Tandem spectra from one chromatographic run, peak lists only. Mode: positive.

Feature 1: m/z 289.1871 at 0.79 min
272.1622=999
115.0736=473
229.9611=397
120.0851=359
190.0223=359
235.0961=328
240.0506=328
226.1575=275
266.9149=267
143.1118=191
259.1388=168
190.9112=46
263.9127=46

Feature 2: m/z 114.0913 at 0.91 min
114.0897=999
97.8321=135
82.3747=23
86.1759=23

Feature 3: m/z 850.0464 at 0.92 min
807.9920=999
460.0092=333
249.0215=303
383.1154=293
651.7341=293
808.0988=283
392.8534=278
451.9355=273
240.1028=249
327.9807=249
621.5510=249
228.9176=234
379.0369=234
669.1237=229
250.1113=224
311.1871=204
627.9756=204
291.9406=189
467.2085=184
622.0467=184
743.9451=184
809.0013=184
314.3195=179
676.0061=174
790.2379=174
493.9459=169
814.0189=169
847.9468=169
469.0494=164
675.9647=164
461.0031=159
243.9376=149
339.9284=144
465.9761=144
697.0641=134
761.0678=134

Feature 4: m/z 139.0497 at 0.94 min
121.0385=999
139.0457=680
84.9585=356
102.9685=351
116.9685=335
111.0784=308
134.9900=308
120.9765=216
96.8729=146

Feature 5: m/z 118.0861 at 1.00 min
118.0856=999
103.0576=128

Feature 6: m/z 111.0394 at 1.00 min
99.0134=999
88.0200=702
105.0142=648
92.9820=615
95.9925=351
99.9552=263

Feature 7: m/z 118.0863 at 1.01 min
118.0859=999
99.0431=276

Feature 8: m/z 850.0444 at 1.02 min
807.9955=999
850.0543=799
808.9996=400
471.9556=384
763.9825=353
288.0037=348
347.9876=323
269.9339=277
634.8389=251
667.9003=236
451.9471=225
339.9247=210
740.0786=210
742.9747=205
814.0981=205
693.9918=200
597.9993=190
679.4216=184
834.9095=184
438.8547=174
809.0479=174
304.9347=159
675.9854=149
719.0259=143
774.0929=133
670.4097=113
847.9356=102
527.2309=92
793.8799=77
778.1301=72
743.1156=67
195.9261=31
265.8473=31
544.6584=31

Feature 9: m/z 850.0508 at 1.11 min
807.9940=999
809.0093=374
350.9678=303
646.8810=289
803.2103=284
346.9980=275
451.9522=237
173.0221=218
819.9846=213
236.9557=208
676.9985=208
513.3873=204
670.9088=204
524.8416=199
663.9807=199
713.3279=199
256.9639=194
317.9315=189
682.9597=189
720.8444=189
339.9429=185
284.1002=175
299.9185=175
381.9177=175
583.9799=175
850.0483=166
563.9589=156
655.9884=151
810.2341=151
589.1892=142
711.8474=142
651.8505=133
523.9448=128
675.9747=128
391.9317=123
460.9858=123

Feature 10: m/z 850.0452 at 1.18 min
808.0037=999
850.0372=374
809.0113=340
249.0652=306
763.0153=264
489.9201=260
368.9797=256
563.9677=239
678.9600=239
656.9713=227
322.0957=218
138.0536=214
227.9214=214
320.9138=206
297.9352=193
460.9601=189
690.9417=185
695.9985=185
826.8695=176
810.0020=172
205.0992=168
391.9355=168
583.9749=168
740.6894=168
503.0531=164
516.8387=164
245.9379=160
431.9522=160
503.8693=160
607.8246=160
684.9611=160
704.0720=160
445.1107=151
774.2583=151
230.9234=147
267.9971=147

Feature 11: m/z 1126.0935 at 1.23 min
205.0976=999
188.0707=692
921.9998=658
206.1014=424
442.2591=240
1065.0840=221
992.9285=202
862.0245=193
944.1447=193
943.9553=183
657.9956=174
923.0074=174
433.9540=171
922.1080=168
966.4601=164
450.0775=158
869.9863=158
760.5241=149
321.9351=145
929.4813=145
208.0678=142
965.5641=139
190.0713=133
362.9293=126
1080.7635=123
678.5041=120
823.9794=120
578.8555=117
917.9777=117
977.5166=117
691.9084=114
1078.8953=114
786.9490=111
1101.0979=107
996.7344=101
743.1366=98

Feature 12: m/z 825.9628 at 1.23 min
825.9641=999
263.8961=410
822.0347=339
265.9021=306
666.0925=278
693.9359=278
467.9306=264
240.9318=259
680.8777=254
380.0589=250
429.9259=236
565.2386=236
596.4539=231
252.1050=217
561.9728=217
789.9856=217
734.5505=207
228.8828=203
790.9916=203
125.0275=198
681.1942=189
811.3997=189
472.9619=184
377.9149=179
678.9495=179
313.8999=174
582.8943=174
799.8892=174
243.9032=170
245.8941=170
411.9407=170
707.1398=170
469.9060=165
503.8379=165
552.0221=160
323.3812=146

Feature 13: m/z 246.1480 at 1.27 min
183.1092=999
229.1191=722
174.0749=459
218.9628=412
126.1124=405
183.1685=391
229.1487=391
246.1459=391
203.0262=364
115.1119=338
155.0685=338
159.1022=331
222.9905=324
230.0391=304
191.1445=297
118.0870=290
157.0228=270
166.0084=257
192.1793=257
169.0833=243
186.1372=243
186.1182=108

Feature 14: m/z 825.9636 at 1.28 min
825.9603=999
301.0383=236
407.8156=236
321.8603=217
132.9857=213
358.8848=213
588.2196=206
360.9024=187
614.9666=187
739.0510=187
469.9191=183
183.0958=172
582.9041=172
376.8917=168
757.9007=168
581.9257=165
295.9382=161
468.7606=157
599.1711=153
531.8187=150
546.7059=150
633.0116=150
754.9537=150
495.0949=146
584.9169=146
740.9221=146
583.9509=142
338.9357=138
636.7883=138
677.2363=138
525.9533=135
420.0009=131
426.2079=131
693.9514=131
454.9067=127
623.0531=127

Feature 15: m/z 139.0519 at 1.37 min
84.9585=999
139.0481=975
102.9687=864
121.0366=555
116.9615=460
80.9519=428
103.9717=254

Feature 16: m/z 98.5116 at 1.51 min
97.0276=999
99.0075=458

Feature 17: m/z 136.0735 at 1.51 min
136.0725=999
136.5234=519

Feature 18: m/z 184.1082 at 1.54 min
141.9585=999
113.9673=565
128.1027=500
161.9681=491
177.9776=467
97.0628=434
108.1336=418
116.9681=410
159.9717=410
154.9770=393
97.9658=385
166.9858=369
148.9610=352
153.0601=319
166.0853=311
130.9647=303
144.0120=295
125.9830=262
133.9780=246
126.0946=221
109.0617=123
167.0552=98

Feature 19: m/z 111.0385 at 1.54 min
97.0279=999
102.0329=734
99.0136=623
87.0028=538

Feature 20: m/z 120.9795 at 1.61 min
88.0218=999
84.9566=762
97.0255=749
107.9496=171

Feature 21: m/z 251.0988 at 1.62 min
185.0484=999
175.1334=969
168.9436=908
197.1075=818
210.9913=712
214.9687=712
238.0278=666
148.0596=590
163.9707=575
229.9456=560
232.9305=515
141.9865=91

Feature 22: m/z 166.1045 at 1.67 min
81.0359=999
151.0991=999
152.9861=999
87.0472=856
143.9713=842
141.9581=799
120.0805=728
85.0666=685
149.0603=671
133.0888=485

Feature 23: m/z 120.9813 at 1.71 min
102.9687=999
102.0388=942
97.0275=601

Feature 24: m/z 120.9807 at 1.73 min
84.9650=999
88.0255=780
79.0193=739
102.9687=572
97.0235=562
93.0701=500

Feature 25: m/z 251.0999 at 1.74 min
192.0690=999
219.0539=938
233.0822=799
216.1420=722
234.9524=600
233.1338=554

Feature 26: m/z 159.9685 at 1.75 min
159.9677=999
113.9613=963
131.9698=508
97.9657=482
123.0791=464
104.9042=437
88.9287=410
118.0869=375
115.0564=366
109.0844=357
141.9581=357
137.9858=348

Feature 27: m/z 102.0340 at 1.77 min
97.0268=999
88.0209=865
87.9286=559

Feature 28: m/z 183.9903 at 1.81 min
159.9689=999
153.0526=906
141.9601=490
155.0734=450
149.0653=377
98.9718=364
113.9642=364
139.1114=351
149.0968=344
161.9685=311
162.0090=298
177.9730=298
97.9796=284
167.1013=265
160.9757=258
148.9755=152
82.9440=40

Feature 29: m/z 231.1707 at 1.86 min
231.1707=999
115.9580=184
93.0682=153
185.1648=148
186.1318=143
125.0609=133
132.1039=133
195.0671=133
212.2175=133
119.0481=128
197.1160=123
117.0717=120
172.0351=115
86.0504=100
228.2307=97
139.0340=95
191.0813=64
208.9865=56

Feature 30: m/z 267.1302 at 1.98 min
267.1317=999
187.1149=462
210.1347=395
88.1207=373
183.0932=320
231.0987=320
251.0520=320
193.0484=104

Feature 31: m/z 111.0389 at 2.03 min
89.0225=999
100.0168=933
96.0071=692
100.0407=670
79.0158=615
108.0178=604
87.0027=582
99.0114=527
77.9959=494

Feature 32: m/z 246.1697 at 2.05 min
187.0969=999
187.1393=888
184.8187=854
239.1302=766
211.1416=721
223.0320=721
228.2336=644
211.0549=610
193.0925=599
173.0796=577
229.0813=511
102.0951=500
188.0705=488
108.0777=477
130.0517=433
201.0793=411
230.1205=399
229.8914=189
112.8431=178

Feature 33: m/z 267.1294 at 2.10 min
265.1734=999
249.0779=864
121.0848=837
214.0925=743
207.1027=729
120.0763=662
189.0806=648
251.1969=648
177.1095=634
187.0714=594
209.1159=594
243.0007=594
111.0784=567
209.0440=418
217.0052=418
224.2138=256

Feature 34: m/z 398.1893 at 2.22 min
398.1911=999
290.1905=375
167.0691=351
345.1356=231
110.0792=199
107.0880=186
140.1097=168
191.0704=168
352.1900=168
160.0816=157
239.1026=152
293.0965=147
364.1614=142
245.0222=139
337.0135=139
156.0755=136
335.0421=136
249.1438=134
373.0693=134
381.2066=134
147.0817=131
203.0915=131
291.0716=131
333.1308=129
252.0105=123
235.1324=118
277.9916=118
242.0874=113
346.1284=113
132.0635=110
162.0849=110
392.0656=110
280.1701=107
309.2053=107
319.1130=107
168.0664=105

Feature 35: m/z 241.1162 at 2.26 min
181.0807=999
101.0592=565
223.1032=363
222.9785=357
99.0193=345
86.0946=321
241.1139=315
218.9450=303
169.0729=297
179.1097=297
180.1115=291
183.0581=285
219.0215=256
225.1239=250
182.0911=244
156.0776=238
112.9762=220
139.1090=172
177.1094=166

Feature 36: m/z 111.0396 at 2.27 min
87.0045=999
111.0413=429
88.0255=344
97.0264=330
91.0255=316
96.0071=302
102.0328=297
86.9897=273
100.0307=273

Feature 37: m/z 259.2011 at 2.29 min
156.1396=999
259.1974=427
243.1370=370
153.0968=308
202.0417=295
146.0468=290
127.0787=286
178.1029=282
197.1355=282
154.0675=277
109.0865=260
168.1411=260
137.0580=255
244.1392=251
241.1096=246
201.1060=238
151.0865=233
157.1399=216
198.1443=211
125.0320=207
198.8417=207
219.0422=207
225.1210=198
113.0671=194
206.0969=189
242.1399=185
167.0679=180
169.0781=180
223.1389=176
243.1835=150
214.0546=132
199.1081=128
224.1378=119
245.9784=79
224.1586=66
166.1518=53

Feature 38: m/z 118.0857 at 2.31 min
118.0866=999
96.0217=170

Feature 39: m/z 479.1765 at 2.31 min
209.0778=999
299.1064=763
281.0966=674
281.1193=617
185.1162=601
170.0567=552
182.0591=552
132.1138=536
191.1006=536
235.1019=495
185.0729=479
255.1507=479
301.0990=479
275.0914=471
421.1874=455
115.0352=447
227.0875=447
282.1434=439
189.0642=430
249.0779=430
331.1347=422
166.0622=414
184.0763=414
259.0906=414
263.1283=414
295.1147=406
220.0762=398
234.0911=398
364.1462=390
143.1164=382
177.0540=374
186.0884=374
194.0640=374
253.0972=374
319.1095=374
366.1481=374

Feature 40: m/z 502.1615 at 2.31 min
502.1588=999
155.0314=180
265.1120=180
202.8904=174
500.3105=171
396.1541=168
421.2200=156
483.3599=153
284.1505=151
469.0621=151
253.0878=148
486.1260=148
137.0581=145
402.9169=145
280.1302=142
273.0750=139
145.0564=136
445.0396=133
257.0754=130
258.7963=130
267.1225=130
500.1193=130
344.1010=125
379.1993=125
441.1856=125
370.1837=119
205.1249=110
117.0890=101
212.1365=101
251.1276=101
369.1479=96
467.2599=96
283.1695=87
284.0097=75
319.0775=75
485.9770=72

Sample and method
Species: Homo sapiens
Instrument: maXis
Study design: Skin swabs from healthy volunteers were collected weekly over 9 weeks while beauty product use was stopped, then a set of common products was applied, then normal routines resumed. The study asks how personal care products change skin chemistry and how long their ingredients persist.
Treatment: personal products resumed
Clinical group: healthy
Time: week 9
Material: skin swab, Arm
Method: C18 positive ESI, maXis Q-TOF
Dataset: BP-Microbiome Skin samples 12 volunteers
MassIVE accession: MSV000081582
